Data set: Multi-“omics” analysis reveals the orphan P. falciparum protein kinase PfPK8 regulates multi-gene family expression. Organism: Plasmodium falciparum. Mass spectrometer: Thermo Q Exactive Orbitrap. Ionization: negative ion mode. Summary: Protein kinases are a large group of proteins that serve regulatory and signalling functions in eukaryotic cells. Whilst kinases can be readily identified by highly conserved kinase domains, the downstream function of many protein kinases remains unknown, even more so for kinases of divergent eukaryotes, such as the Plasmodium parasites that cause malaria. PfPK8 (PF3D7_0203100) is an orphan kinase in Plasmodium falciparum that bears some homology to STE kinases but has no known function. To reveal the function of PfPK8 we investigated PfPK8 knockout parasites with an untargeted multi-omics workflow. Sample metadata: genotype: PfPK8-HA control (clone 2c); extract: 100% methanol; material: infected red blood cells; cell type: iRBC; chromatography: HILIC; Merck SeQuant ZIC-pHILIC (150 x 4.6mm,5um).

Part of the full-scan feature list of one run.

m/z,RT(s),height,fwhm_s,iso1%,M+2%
229.156,1703,3.9e5,33,-,-
791.545,1703,1.7e5,14,-,-
256.247,1703,8.7e4,17,-,-
313.238,1703,7.6e4,13,-,-
311.235,1704,5.0e5,43,-,-
394.270,1704,2.7e5,16,-,-
723.503,1704,2.3e5,5,-,-
715.469,1704,2.1e5,5,-,-
340.204,1704,1.6e5,11,-,-
565.322,1704,1.4e5,9,-,-
187.098,1704,8.3e4,7,-,-
255.269,1705,5.1e5,8,-,-
764.512,1705,3.4e5,27,-,-
766.539,1705,3.3e5,31,-,-
224.166,1705,3.2e5,22,-,-
125.900,1705,3.1e5,5,-,-
230.155,1705,3.0e5,15,-,-
185.155,1705,2.8e5,16,-,-
212.835,1705,2.3e5,7,-,-
848.604,1705,2.1e5,7,-,-
207.150,1705,1.9e5,5,-,-
1168.859,1705,1.6e5,10,-,-
245.151,1705,1.6e5,22,-,-
270.252,1705,1.6e5,18,-,-
261.137,1705,1.0e5,17,-,-
779.527,1705,9.1e4,7,-,-
235.170,1705,9.0e4,9,-,-
312.229,1705,6.9e4,8,-,-
439.329,1706,5.1e5,37,-,-
730.539,1706,4.0e5,51,66,-
370.254,1706,2.5e5,18,-,-
795.561,1706,2.4e5,10,-,-
243.197,1706,2.3e5,10,-,-
738.512,1706,2.3e5,28,-,-
989.673,1706,1.4e5,8,-,-
750.491,1706,9.8e4,8,-,-
264.160,1706,8.8e4,14,-,-
822.586,1707,3.5e5,63,-,-
213.012,1707,3.1e5,13,-,-
211.145,1707,2.8e5,35,-,-
